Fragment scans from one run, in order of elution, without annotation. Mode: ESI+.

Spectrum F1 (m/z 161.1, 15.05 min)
{"peaks": {"105.0": 0.42, "115.0": 0.89, "118.0": 0.90, "146.0": 1.00}}

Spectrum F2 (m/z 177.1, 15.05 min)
{"peaks": {"149.0": 1.00}}

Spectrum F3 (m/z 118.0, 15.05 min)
{"peaks": {"58.0": 1.00, "59.0": 0.36, "59.9": 0.13, "118.0": 0.46}}

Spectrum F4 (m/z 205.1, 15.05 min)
{"peaks": {"149.0": 1.00}}

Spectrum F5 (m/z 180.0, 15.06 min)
{"peaks": {"152.0": 1.00, "180.0": 0.54}}

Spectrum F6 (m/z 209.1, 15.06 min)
{"peaks": {"209.1": 1.00}}

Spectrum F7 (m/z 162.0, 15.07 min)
{"peaks": {"146.0": 1.00, "162.0": 0.53}}

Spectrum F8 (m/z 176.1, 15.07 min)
{"peaks": {"160.0": 1.00}}

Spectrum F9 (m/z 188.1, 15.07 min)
{"peaks": {"67.0": 0.11, "77.0": 0.24, "92.0": 0.04, "92.0": 0.04, "93.0": 1.00, "106.0": 0.57, "188.0": 0.57}}

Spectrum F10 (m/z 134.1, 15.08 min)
{"peaks": {"51.0": 1.00, "64.9": 0.56, "134.0": 0.81}}

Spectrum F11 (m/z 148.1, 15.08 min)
{"peaks": {"77.0": 0.54, "148.0": 1.00}}

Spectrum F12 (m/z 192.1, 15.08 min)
{"peaks": {"65.0": 1.00, "98.0": 0.25}}

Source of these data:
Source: Homo sapiens
Mass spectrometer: ABI Sciex 5600 TripleTOF
Preparation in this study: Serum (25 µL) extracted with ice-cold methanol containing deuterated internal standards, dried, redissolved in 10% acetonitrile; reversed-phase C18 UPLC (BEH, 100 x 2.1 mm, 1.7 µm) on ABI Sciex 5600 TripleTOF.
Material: serum
Time: 4 weeks on diet
Method: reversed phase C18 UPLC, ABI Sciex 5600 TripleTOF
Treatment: standardized isocaloric diet
Sample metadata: diluted factor: 2.5
Title: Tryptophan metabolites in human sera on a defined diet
